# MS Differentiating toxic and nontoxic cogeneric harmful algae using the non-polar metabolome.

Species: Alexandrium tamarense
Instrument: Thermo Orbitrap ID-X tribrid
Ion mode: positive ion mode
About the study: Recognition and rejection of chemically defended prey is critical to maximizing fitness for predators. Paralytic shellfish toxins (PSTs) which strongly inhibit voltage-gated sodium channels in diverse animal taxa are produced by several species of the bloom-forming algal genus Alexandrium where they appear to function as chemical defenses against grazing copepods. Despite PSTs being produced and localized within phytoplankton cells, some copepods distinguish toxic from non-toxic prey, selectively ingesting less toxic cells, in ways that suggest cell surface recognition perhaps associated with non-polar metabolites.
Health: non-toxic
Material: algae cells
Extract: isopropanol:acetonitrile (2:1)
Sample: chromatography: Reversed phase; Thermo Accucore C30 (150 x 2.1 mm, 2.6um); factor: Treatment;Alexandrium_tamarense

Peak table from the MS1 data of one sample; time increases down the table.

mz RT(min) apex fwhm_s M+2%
555.278 0.79 6.2e5 2 -
599.304 0.79 6.0e5 3 -
430.283 0.79 5.8e5 5 -
475.326 0.79 5.1e5 3 -
466.047 0.79 4.5e5 2 -
606.406 0.79 4.2e5 4 -
335.147 0.79 4.2e5 2 -
382.256 0.79 4.1e5 3 -
241.079 0.79 4.0e5 3 -
453.845 0.80 2.6e6 4 -
386.275 0.80 2.4e6 4 -
253.165 0.80 2.3e6 3 -
239.149 0.80 1.8e6 4 -
340.259 0.80 1.6e6 4 -
430.301 0.80 1.4e6 4 -
696.538 0.80 1.1e6 4 -
270.191 0.80 1.1e6 3 -
195.061 0.80 9.3e5 4 -
276.108 0.80 9.2e5 3 -
328.233 0.80 9.0e5 4 -
905.680 0.80 8.3e5 4 -
364.244 0.80 5.9e5 3 -
195.123 0.80 5.7e5 4 -
173.449 0.80 5.5e5 4 -
298.222 0.80 4.6e5 4 -
470.370 0.80 4.4e5 4 -
386.239 0.80 4.4e5 2 -
227.175 0.80 3.3e6 3 -
342.249 0.80 2.0e6 3 -
216.123 0.80 1.4e6 3 -
498.401 0.80 1.1e6 3 -
173.448 0.80 7.2e5 5 -
242.139 0.80 7.0e5 3 -
258.097 0.80 6.4e5 3 -
450.282 0.80 5.6e5 4 -
548.364 0.80 5.1e5 6 -
724.570 0.81 2.3e6 4 -
232.154 0.81 6.5e5 4 -
256.082 0.81 6.2e5 5 -
332.170 0.81 5.9e5 4 -
306.118 0.81 5.8e5 3 -
400.233 0.81 5.5e5 5 -
344.134 0.81 4.2e5 3 -
312.108 0.82 7.8e5 4 -
389.192 0.82 6.9e5 3 -
166.065 0.82 6.5e5 6 -
314.160 0.82 5.2e5 3 -
186.113 0.82 4.8e5 3 -
280.082 0.82 4.8e5 3 -
386.269 0.82 4.7e5 2 -
209.201 0.83 8.2e5 4 -
372.202 0.84 4.2e5 5 -
175.050 0.85 2.3e6 3 -
354.984 0.85 8.7e5 8 -
474.271 0.86 3.2e6 4 -
488.287 0.86 2.9e6 4 -
326.207 0.86 2.2e6 4 -
340.223 0.86 1.4e6 4 -
344.207 0.86 1.2e6 4 -
417.223 0.86 9.6e5 4 -
714.385 0.86 9.4e5 4 -
364.212 0.86 7.9e5 6 -
309.227 0.86 7.9e5 4 -
730.380 0.86 6.8e5 4 -
414.194 0.86 6.4e5 4 -
320.295 0.86 6.3e5 4 -
574.359 0.86 6.3e5 4 -
261.085 0.86 6.2e5 3 -
340.139 0.86 6.1e5 4 -
246.170 0.86 6.0e5 4 -
251.185 0.86 6.0e5 3 -
291.123 0.86 5.4e5 4 -
197.117 0.86 5.1e5 3 -
424.233 0.86 5.1e5 5 -
267.123 0.86 4.5e5 5 -
560.343 0.87 2.9e6 4 -
404.193 0.87 8.2e5 4 -
535.230 0.87 7.6e5 5 -
372.165 0.87 4.7e5 4 -
409.148 0.88 5.6e5 4 -
412.233 0.88 4.0e5 6 -
580.288 0.89 1.9e6 4 -
552.256 0.89 1.5e6 4 -
489.269 0.89 6.2e5 3 -
534.327 0.89 5.7e5 3 -
1479.007 0.89 4.6e5 3 44
222.068 0.89 4.1e5 3 -
351.180 0.90 1.5e6 3 -
347.149 0.90 5.5e5 4 -
285.123 0.90 4.0e5 4 -
171.149 0.91 1.9e6 3 -
275.139 0.91 7.9e5 3 -
345.272 0.91 6.6e5 3 -
384.296 0.91 3.9e5 3 -
257.128 0.92 1.1e6 4 -
396.238 0.92 8.5e5 5 -
237.149 0.92 8.1e5 4 -
181.122 0.92 5.5e5 7 -
348.326 0.92 1.5e6 4 -
346.310 0.92 5.6e5 5 -
